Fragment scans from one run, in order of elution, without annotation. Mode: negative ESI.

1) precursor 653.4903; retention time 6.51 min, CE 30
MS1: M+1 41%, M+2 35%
96.622 (54), 198.339 (52), 201.093 (100), 613.304 (56)

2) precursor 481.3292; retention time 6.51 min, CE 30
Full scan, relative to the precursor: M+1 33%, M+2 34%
202.940 (29), 221.950 (26), 223.167 (25), 283.017 (30), 391.234 (100)

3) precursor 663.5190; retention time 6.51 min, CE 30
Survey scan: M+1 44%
85.403 (75), 94.607 (72), 138.664 (73), 138.843 (73), 147.537 (80), 203.838 (100), 303.528 (81)

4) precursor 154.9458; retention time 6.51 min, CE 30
72.991 (4), 135.128 (1), 154.946 (100)

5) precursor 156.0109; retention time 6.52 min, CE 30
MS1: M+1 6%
78.972 (2), 79.980 (4), 87.095 (1), 92.049 (46), 156.011 (100)

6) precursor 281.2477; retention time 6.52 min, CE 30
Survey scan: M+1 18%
201.102 (1), 281.247 (100)

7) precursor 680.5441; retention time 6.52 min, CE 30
201.200 (100), 280.238 (61), 438.978 (60), 594.728 (77)

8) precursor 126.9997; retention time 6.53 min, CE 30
73.017 (100), 86.027 (88), 94.923 (71), 99.914 (73), 106.927 (87), 111.957 (80), 114.073 (85), 116.031 (98), 125.140 (89)

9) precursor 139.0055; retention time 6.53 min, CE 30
96.958 (100), 127.327 (3), 135.704 (3), 139.005 (26)

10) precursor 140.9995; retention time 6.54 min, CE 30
86.250 (86), 98.955 (100)

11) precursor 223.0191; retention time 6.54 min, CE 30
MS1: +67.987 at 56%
95.886 (3), 99.005 (3), 141.015 (100)

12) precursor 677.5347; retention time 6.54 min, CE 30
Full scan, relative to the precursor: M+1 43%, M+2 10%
87.919 (71), 102.963 (90), 284.924 (85), 400.365 (100)

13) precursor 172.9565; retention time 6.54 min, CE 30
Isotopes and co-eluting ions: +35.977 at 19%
76.968 (2), 94.979 (1), 154.946 (100), 154.977 (1), 172.956 (20)

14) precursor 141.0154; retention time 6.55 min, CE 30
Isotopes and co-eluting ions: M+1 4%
70.501 (84), 94.413 (100), 100.141 (95), 108.451 (89)

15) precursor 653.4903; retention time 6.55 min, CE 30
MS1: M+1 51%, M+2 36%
79.937 (77), 246.733 (86), 295.284 (76), 304.229 (100)

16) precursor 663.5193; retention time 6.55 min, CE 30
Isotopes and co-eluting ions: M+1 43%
76.948 (25), 118.955 (26), 189.242 (25), 196.952 (71), 196.973 (100), 301.039 (24), 304.198 (29), 312.272 (29), 560.428 (25), 637.432 (29)

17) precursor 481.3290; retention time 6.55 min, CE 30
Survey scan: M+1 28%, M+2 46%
70.091 (65), 79.869 (54), 200.939 (53), 202.943 (100), 287.157 (71), 391.238 (92)

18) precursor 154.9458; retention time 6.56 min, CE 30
72.992 (2), 73.913 (1), 74.947 (1), 86.004 (1), 154.946 (100)

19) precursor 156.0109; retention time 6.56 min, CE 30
78.972 (2), 79.980 (4), 92.049 (53), 156.011 (100)

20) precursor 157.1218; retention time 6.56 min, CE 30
75.007 (10), 80.882 (2), 93.052 (5), 96.975 (3), 98.938 (23), 113.096 (4), 113.925 (72), 137.133 (3), 157.122 (100)

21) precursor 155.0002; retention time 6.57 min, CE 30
72.991 (100), 155.001 (24)

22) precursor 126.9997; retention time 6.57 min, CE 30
70.588 (100)

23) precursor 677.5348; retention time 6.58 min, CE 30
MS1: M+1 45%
74.703 (90), 123.421 (85), 201.428 (100), 414.854 (91)

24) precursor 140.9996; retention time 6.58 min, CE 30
103.632 (78), 110.324 (100)

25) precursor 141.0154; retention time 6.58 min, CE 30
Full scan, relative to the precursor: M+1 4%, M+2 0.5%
76.015 (82), 77.003 (100), 88.008 (86), 95.078 (89), 95.085 (87), 95.906 (99), 103.121 (86), 121.843 (89), 126.834 (84), 129.095 (82)

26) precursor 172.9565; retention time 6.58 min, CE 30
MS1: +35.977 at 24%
76.968 (2), 154.946 (100), 172.957 (19)

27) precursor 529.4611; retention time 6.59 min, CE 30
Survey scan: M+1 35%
79.323 (1), 102.482 (1), 136.085 (1), 511.164 (2), 529.461 (100)

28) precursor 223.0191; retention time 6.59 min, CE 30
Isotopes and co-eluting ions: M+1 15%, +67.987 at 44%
141.015 (100), 141.051 (3), 196.971 (21)

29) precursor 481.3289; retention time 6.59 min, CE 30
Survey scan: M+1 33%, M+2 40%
81.773 (60), 121.483 (54), 201.664 (96), 243.590 (61), 266.743 (64), 323.586 (63), 391.234 (100)

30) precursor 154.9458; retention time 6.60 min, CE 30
72.991 (6), 90.935 (1), 154.946 (100)

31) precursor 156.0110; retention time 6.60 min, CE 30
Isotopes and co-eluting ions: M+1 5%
78.972 (2), 79.979 (1), 92.049 (46), 156.011 (100)

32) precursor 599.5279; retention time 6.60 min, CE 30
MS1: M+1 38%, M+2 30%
89.206 (88), 102.557 (79), 133.569 (94), 140.297 (80), 192.762 (78), 262.231 (79), 290.953 (87), 375.207 (100)

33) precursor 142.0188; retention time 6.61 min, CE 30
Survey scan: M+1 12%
108.803 (100), 130.412 (84)

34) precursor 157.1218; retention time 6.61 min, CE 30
75.007 (10), 83.105 (2), 85.979 (2), 89.023 (3), 93.052 (4), 98.125 (2), 98.937 (17), 113.096 (3), 113.925 (60), 157.122 (100)

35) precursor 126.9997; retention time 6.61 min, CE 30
73.768 (100), 92.839 (85)

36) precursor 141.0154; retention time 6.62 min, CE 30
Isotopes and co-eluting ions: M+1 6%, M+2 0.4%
84.666 (92), 92.772 (100), 93.965 (99), 137.559 (90)

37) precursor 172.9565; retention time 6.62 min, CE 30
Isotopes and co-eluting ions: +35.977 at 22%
76.969 (2), 154.946 (100), 154.977 (1), 172.956 (20)

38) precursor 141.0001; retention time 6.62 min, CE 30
77.612 (100), 92.362 (95), 126.248 (94), 139.025 (87)

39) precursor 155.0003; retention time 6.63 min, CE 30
72.991 (100)

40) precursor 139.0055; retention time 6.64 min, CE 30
91.709 (5), 96.958 (100), 109.272 (4), 112.503 (4), 139.006 (22)

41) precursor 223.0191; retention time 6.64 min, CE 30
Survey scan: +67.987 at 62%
141.015 (100), 202.947 (4)

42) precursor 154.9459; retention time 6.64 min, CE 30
72.991 (6), 154.946 (100)

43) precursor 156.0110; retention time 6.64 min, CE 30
78.972 (3), 79.979 (4), 92.049 (46), 104.139 (1), 156.011 (100)

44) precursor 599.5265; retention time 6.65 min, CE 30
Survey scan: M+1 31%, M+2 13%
84.290 (70), 202.946 (100), 275.568 (82), 329.799 (85), 373.262 (74)

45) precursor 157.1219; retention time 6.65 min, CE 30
75.007 (14), 93.052 (5), 97.891 (3), 98.938 (16), 113.097 (3), 113.925 (55), 157.122 (100)

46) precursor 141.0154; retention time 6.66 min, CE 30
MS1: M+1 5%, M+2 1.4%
85.084 (90), 127.605 (100)

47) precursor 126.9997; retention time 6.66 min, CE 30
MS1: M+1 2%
84.216 (90), 86.931 (100)

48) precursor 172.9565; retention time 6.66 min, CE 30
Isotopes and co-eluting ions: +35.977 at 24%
76.968 (2), 154.946 (100), 154.977 (1), 172.956 (21)

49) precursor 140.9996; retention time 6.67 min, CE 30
76.835 (100)

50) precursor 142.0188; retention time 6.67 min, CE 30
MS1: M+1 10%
75.637 (100), 129.019 (93)

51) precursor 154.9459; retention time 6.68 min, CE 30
72.991 (5), 125.884 (1), 134.973 (1), 154.946 (100)

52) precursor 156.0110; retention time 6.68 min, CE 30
78.972 (3), 79.980 (4), 92.049 (45), 156.011 (100)

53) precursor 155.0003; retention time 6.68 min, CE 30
72.991 (100), 150.823 (19)

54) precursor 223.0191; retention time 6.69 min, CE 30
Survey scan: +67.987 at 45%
105.951 (3), 124.031 (3), 141.015 (100), 141.052 (4)

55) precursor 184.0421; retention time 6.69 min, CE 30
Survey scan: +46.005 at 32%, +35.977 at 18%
76.968 (3), 103.001 (2), 166.031 (9), 184.042 (100)

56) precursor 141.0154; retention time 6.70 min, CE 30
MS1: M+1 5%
77.054 (75), 84.876 (86), 88.113 (73), 101.905 (76), 105.005 (96), 108.072 (74), 115.149 (97), 128.002 (84), 137.900 (100), 138.884 (91)

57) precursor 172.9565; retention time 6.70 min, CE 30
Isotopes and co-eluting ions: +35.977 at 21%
76.968 (2), 154.915 (1), 154.946 (100), 172.956 (21)

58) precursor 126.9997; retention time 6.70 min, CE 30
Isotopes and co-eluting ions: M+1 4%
76.054 (100), 89.559 (96), 91.339 (98), 100.455 (92)

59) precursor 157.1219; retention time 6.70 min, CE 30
75.007 (12), 89.023 (3), 93.052 (4), 96.975 (3), 98.938 (20), 112.100 (2), 113.096 (5), 113.925 (71), 157.122 (100)

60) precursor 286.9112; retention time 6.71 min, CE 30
154.945 (2), 174.041 (2), 214.913 (5), 232.924 (100)

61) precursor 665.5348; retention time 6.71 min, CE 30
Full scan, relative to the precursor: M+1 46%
98.999 (72), 135.063 (75), 202.928 (83), 202.946 (83), 453.882 (70), 550.329 (71), 611.917 (100)

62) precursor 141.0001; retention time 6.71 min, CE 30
73.827 (84), 92.928 (84), 100.792 (89), 108.354 (99), 112.404 (100), 120.159 (92)

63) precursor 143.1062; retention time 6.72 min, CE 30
87.478 (26), 104.723 (28), 143.106 (100)

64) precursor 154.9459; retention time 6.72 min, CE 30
72.991 (6), 154.946 (100)

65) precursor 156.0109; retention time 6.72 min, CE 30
78.972 (1), 79.979 (5), 92.049 (47), 156.011 (100)

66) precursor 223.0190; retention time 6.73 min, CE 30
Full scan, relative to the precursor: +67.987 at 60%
99.005 (4), 141.015 (100)

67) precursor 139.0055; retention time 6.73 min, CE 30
74.358 (4), 96.959 (100), 139.005 (31)

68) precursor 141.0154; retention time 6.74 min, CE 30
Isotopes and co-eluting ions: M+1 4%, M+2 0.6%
71.886 (93), 79.183 (97), 97.257 (88), 104.271 (100)

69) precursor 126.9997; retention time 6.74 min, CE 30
76.996 (78), 91.323 (87), 109.203 (75), 121.188 (100)

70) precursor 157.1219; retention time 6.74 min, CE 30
75.007 (4), 93.052 (10), 96.009 (2), 96.975 (3), 97.004 (2), 98.937 (15), 113.096 (5), 113.925 (68), 157.122 (100)

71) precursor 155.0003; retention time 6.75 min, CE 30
72.991 (100)

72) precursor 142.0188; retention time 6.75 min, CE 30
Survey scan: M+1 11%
103.221 (100)

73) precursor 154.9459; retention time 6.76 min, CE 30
72.991 (4), 80.830 (1), 154.946 (100)

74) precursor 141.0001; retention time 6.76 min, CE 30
96.584 (100)

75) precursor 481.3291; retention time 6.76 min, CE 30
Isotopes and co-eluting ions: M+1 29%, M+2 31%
71.108 (48), 73.930 (46), 91.645 (61), 150.340 (58), 176.784 (52), 391.234 (100)

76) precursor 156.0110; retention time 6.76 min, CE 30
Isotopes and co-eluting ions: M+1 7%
78.972 (1), 79.979 (2), 92.049 (43), 156.011 (100)

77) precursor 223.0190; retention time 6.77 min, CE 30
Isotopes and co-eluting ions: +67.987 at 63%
99.005 (4), 141.015 (100), 141.052 (4)

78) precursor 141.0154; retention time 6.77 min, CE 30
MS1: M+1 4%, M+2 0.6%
110.630 (89), 114.269 (100)

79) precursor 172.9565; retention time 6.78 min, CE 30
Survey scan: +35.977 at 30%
76.969 (2), 154.916 (1), 154.946 (100), 172.956 (20)

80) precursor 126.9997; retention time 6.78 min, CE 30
83.355 (100)

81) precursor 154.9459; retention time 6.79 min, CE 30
70.934 (1), 72.991 (5), 154.946 (100)

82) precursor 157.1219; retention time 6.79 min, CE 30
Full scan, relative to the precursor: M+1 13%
75.007 (11), 78.884 (2), 93.053 (4), 98.938 (19), 113.096 (4), 113.925 (64), 149.172 (2), 157.122 (100)

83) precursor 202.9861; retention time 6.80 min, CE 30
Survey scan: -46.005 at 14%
96.887 (6), 160.975 (49), 174.991 (100), 202.986 (37)

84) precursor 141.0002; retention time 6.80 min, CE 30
88.444 (100), 98.347 (100), 100.764 (95)

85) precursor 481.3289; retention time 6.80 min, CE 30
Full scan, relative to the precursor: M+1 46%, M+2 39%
107.879 (93), 108.911 (100), 127.830 (83), 304.226 (90), 458.759 (87)

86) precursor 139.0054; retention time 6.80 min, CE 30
80.429 (4), 94.822 (4), 96.959 (100), 139.005 (28)

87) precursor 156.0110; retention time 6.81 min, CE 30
78.972 (3), 79.980 (2), 92.049 (49), 156.011 (100)

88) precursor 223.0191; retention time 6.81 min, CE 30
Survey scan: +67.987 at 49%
99.005 (5), 141.015 (100), 148.939 (3)

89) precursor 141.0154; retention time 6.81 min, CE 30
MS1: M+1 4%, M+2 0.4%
72.045 (100), 74.409 (78), 97.095 (76), 101.976 (81), 114.452 (77)

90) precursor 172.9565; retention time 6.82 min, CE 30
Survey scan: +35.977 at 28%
76.968 (2), 154.916 (2), 154.946 (100), 172.957 (21)

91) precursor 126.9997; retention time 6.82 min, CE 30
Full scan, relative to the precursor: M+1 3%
74.173 (89), 82.488 (92), 90.062 (100), 118.692 (98)

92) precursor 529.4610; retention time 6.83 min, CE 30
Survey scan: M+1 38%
267.268 (1), 529.461 (100)

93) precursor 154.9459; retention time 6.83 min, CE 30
72.987 (1), 72.991 (7), 76.017 (1), 154.946 (100)

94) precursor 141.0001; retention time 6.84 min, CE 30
71.951 (100), 115.123 (98)

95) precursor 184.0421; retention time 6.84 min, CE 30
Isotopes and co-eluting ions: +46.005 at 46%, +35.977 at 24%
76.968 (6), 94.979 (3), 166.032 (9), 174.076 (1), 184.042 (100)

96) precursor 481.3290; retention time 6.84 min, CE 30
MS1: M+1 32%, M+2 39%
118.852 (22), 190.221 (22), 197.992 (100), 241.947 (26), 391.233 (95), 400.396 (23), 434.400 (25)

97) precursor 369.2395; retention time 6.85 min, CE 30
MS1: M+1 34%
80.379 (70), 98.444 (73), 141.923 (69), 201.114 (100)

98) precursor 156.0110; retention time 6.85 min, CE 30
72.885 (1), 73.937 (1), 78.972 (2), 79.979 (3), 92.049 (49), 156.011 (100)

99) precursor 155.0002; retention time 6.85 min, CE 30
72.991 (100), 119.967 (23)

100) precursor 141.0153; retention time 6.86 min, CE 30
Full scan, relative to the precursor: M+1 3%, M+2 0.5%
111.644 (92), 122.813 (92), 123.538 (100)

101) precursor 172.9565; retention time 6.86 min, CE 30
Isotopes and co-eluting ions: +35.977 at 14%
76.968 (2), 154.946 (100), 154.984 (1), 172.956 (21)

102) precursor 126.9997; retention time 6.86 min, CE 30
70.395 (82), 74.350 (92), 101.231 (100), 122.491 (88)

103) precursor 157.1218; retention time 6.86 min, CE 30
75.007 (10), 86.903 (2), 89.024 (3), 93.053 (4), 96.975 (5), 98.937 (16), 113.096 (2), 113.925 (61), 126.036 (2), 157.122 (100)

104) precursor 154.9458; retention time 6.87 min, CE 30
72.992 (2), 154.946 (100)

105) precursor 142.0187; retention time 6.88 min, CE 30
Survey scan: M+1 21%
92.429 (97), 102.827 (100)

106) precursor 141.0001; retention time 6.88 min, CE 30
78.552 (97), 110.684 (100)

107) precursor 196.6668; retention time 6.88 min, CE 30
70.425 (28), 142.062 (35), 154.946 (52), 176.929 (100)

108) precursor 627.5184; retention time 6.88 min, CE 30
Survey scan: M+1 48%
118.930 (53), 125.834 (60), 202.942 (83), 627.523 (100)

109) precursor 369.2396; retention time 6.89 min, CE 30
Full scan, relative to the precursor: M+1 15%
87.174 (75), 91.444 (81), 97.841 (71), 298.731 (100)

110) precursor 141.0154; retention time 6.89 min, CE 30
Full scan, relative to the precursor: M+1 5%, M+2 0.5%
99.167 (77), 111.561 (100)

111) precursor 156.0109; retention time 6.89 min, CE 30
78.972 (2), 79.979 (3), 92.049 (45), 156.011 (100)

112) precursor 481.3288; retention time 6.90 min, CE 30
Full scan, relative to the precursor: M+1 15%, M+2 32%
74.195 (54), 76.588 (58), 162.869 (76), 176.649 (53), 184.721 (53), 201.427 (89), 338.393 (62), 391.235 (100)

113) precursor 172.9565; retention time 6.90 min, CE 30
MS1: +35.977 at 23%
76.968 (2), 154.915 (1), 154.946 (100), 172.957 (20)

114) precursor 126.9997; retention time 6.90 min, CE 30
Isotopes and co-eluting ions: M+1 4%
87.619 (97), 98.691 (100)

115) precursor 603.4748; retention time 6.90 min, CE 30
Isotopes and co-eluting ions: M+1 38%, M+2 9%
198.779 (86), 247.087 (92), 408.303 (89), 448.766 (85), 534.904 (100)

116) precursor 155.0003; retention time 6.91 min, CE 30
72.991 (100), 100.557 (19), 106.806 (20), 155.001 (24)

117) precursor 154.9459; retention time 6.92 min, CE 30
72.991 (4), 132.014 (1), 154.946 (100)

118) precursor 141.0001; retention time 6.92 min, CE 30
71.971 (100), 78.015 (69), 85.012 (73), 98.931 (90), 99.035 (74), 99.902 (75), 112.982 (71), 115.006 (75), 122.006 (80), 129.084 (80)

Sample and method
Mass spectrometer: Thermo Q Exactive Plus Orbitrap
Run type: pooled QC
Method: CSH, negative mode
Run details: material: Jejunum
Dataset: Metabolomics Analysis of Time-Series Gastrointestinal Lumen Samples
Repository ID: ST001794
